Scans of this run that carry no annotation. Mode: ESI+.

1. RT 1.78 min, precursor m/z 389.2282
strong (>30%): 371.222 372.187
medium (5-30%): 181.179 221.271 279.269 289.306 301.117 310.311 315.324 326.150 326.997 329.155 330.177 345.218 346.205 354.093 368.247 373.024

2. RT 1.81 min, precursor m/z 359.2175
strong (>30%): 341.074 342.194
medium (5-30%): 183.076 191.201 228.178 255.158 261.174 267.214 271.257 282.007 296.345 299.263 300.020 313.301 315.207 317.324 327.114 331.014

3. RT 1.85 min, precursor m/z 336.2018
strong (>30%): 318.158 319.193
medium (5-30%): 97.082 123.067 131.124 149.083 164.090 207.156 273.063 276.089 278.318 289.103 290.357 291.243 292.333 293.026 301.092 307.349

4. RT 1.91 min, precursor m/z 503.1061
strong (>30%): 281.027 415.196
medium (5-30%): 221.145 331.410 341.125 355.200 411.476 443.331 445.244 458.933 468.302 484.420 485.213 486.305
weak (<5%): 299.193 413.099 427.149 467.293

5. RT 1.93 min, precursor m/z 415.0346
strong (>30%): 326.988 355.065 397.247 398.205
medium (5-30%): 182.973 209.137 224.982 255.109 271.258 283.154 287.182 316.951 341.183 353.231 360.177 369.283 371.156 392.164

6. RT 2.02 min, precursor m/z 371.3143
strong (>30%): 259.159 355.109
medium (5-30%): 128.985 146.991 241.148 311.024 353.258 354.393
weak (<5%): 283.129 313.084 325.193 327.124 335.022

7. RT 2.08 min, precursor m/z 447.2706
strong (>30%): 431.124
medium (5-30%): 141.053 289.159 429.275 430.332
weak (<5%): 149.048 307.330 343.109 387.195 403.068

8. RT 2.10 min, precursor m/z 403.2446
strong (>30%): 385.201 386.219
medium (5-30%): 255.150 271.150 273.330 303.228 313.073 329.232 339.064 343.137 345.093 357.280 358.284 359.101 360.226 368.278 375.277 387.306

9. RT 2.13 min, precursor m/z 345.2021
strong (>30%): 271.288 285.216 327.318 328.272
medium (5-30%): 123.156 137.070 205.057 210.145 225.274 257.270 282.107 286.226 287.110 299.296 301.249 301.991 309.338 317.259

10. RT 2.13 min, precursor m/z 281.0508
strong (>30%): 281.051
weak (<5%): 95.086 109.064 109.101 123.080 123.116 133.100 137.095 193.121 212.935 217.120 221.115 235.094 235.134 245.153 263.127 263.163 265.021

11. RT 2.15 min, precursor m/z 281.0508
strong (>30%): 263.190
medium (5-30%): 193.160 207.194 223.133 235.217 236.999 239.178 253.140 264.317
weak (<5%): 153.193 161.133 211.085 222.140 239.998

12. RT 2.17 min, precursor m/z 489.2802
strong (>30%): 327.160 328.399 401.101 429.155 431.151 454.423 471.315
medium (5-30%): 317.074 331.204 371.288 379.223 382.702 403.361 415.175 416.832 453.310 467.745 472.165

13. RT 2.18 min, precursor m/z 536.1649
strong (>30%): 149.045 281.051 299.062 415.037
medium (5-30%): 167.056 221.084 223.064 239.095 341.018 344.977 359.029
weak (<5%): 225.043 326.966

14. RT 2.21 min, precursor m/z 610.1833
strong (>30%): 355.070
medium (5-30%): 149.045 221.084 239.095 281.051 285.010 299.062 344.977 400.985 415.037 418.996
weak (<5%): 167.055 266.999

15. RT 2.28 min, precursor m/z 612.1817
strong (>30%): 149.045 221.084 239.095 285.010 286.010 287.007 299.062 301.059 355.070 356.070 357.067
medium (5-30%): 167.055 223.081 281.051 283.048 346.974 402.983 420.992

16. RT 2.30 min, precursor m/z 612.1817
strong (>30%): 355.136 356.096 357.109
medium (5-30%): 373.188 579.255 595.351
weak (<5%): 221.097 281.108 283.145 371.254

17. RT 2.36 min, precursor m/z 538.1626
strong (>30%): 149.045 281.051 283.048 299.062 300.062 301.059 417.035
medium (5-30%): 150.044 151.042 167.055 223.065 282.052 344.976 345.976 346.974 361.026 415.036 416.038

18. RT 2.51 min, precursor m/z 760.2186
strong (>30%): 149.045 221.084 281.051 299.062 300.062 301.059 355.069 357.067 359.028 361.026 415.036 417.034
medium (5-30%): 167.055 225.043 239.094 282.051 360.029 431.086

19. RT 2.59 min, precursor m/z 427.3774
strong (>30%): 269.186 315.197
medium (5-30%): 128.988 185.068 203.029 287.247 297.088 298.179 369.190 395.281 409.294 410.164
weak (<5%): 141.165 283.227 364.262 367.229 383.119 384.088

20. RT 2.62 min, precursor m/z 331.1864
strong (>30%): 313.147 314.134
medium (5-30%): 169.107 203.125 228.195 231.114 233.192 243.235 253.064 255.073 267.239 271.126 273.199 285.208 295.222 296.198 299.220 303.243

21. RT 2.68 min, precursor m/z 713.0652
strong (>30%): 694.449 695.605 696.550
medium (5-30%): 295.170 383.135 540.450 555.469 632.602 653.551 655.574 667.472 669.593 677.529 678.462 680.517 681.631 702.073 704.981

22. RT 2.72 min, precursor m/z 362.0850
strong (>30%): 136.046 299.141 317.219 344.219 345.199
medium (5-30%): 139.059 169.161 199.156 232.192 281.199 285.110 302.191 315.285 316.367 326.270 327.212 330.210 343.300

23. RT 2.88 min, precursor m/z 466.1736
strong (>30%): 179.047 393.086 410.120
medium (5-30%): 95.085 97.065 99.044 101.060 113.060 115.076 123.081 133.085 141.090 157.086 180.050 337.024 403.314 409.116 466.180

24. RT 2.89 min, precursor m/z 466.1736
strong (>30%): 449.275
medium (5-30%): 409.209 448.413 457.164 457.948
weak (<5%): 410.210 447.443

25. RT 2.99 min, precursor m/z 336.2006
strong (>30%): 318.264 319.249
medium (5-30%): 97.068 99.019 101.063 123.000 131.104 164.135 169.097 173.198 201.136 222.218 251.249 262.259 285.190 290.337 300.132 301.247

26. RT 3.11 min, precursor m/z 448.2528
strong (>30%): 169.015 318.227 413.213 430.375 431.262
medium (5-30%): 97.117 98.992 112.996 115.028 123.004 141.036 157.078 187.048 204.106 385.259 397.358 403.312 432.194

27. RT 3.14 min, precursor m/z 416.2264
strong (>30%): 123.117 202.107 205.080 216.122
medium (5-30%): 97.065 99.044 117.055 123.042 128.953 133.086 159.065 162.077 169.986 181.084 209.079 210.082 249.107 255.121

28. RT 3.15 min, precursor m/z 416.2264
strong (>30%): 399.311
medium (5-30%): 132.961 195.179 202.181 205.206 209.138 216.168 255.166 269.143 283.294 327.328 328.308 334.182 341.207 342.288 381.381 397.367 398.343

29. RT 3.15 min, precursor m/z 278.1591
strong (>30%): 101.067 140.911 164.107 190.090 195.995 217.099 218.154 260.164 268.168

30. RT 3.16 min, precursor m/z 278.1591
strong (>30%): 218.214 220.245 243.170 260.250 261.276
medium (5-30%): 123.101 166.078 184.200 187.227 193.165 196.159 201.149 204.217 215.202 217.106 219.150 236.277 248.197

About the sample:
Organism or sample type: Homo sapiens
Acquired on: LTQ Orbitrap Velos
Time: 48 h
Treatment: mock infection (control)
Material: primary lung fibroblasts
Method: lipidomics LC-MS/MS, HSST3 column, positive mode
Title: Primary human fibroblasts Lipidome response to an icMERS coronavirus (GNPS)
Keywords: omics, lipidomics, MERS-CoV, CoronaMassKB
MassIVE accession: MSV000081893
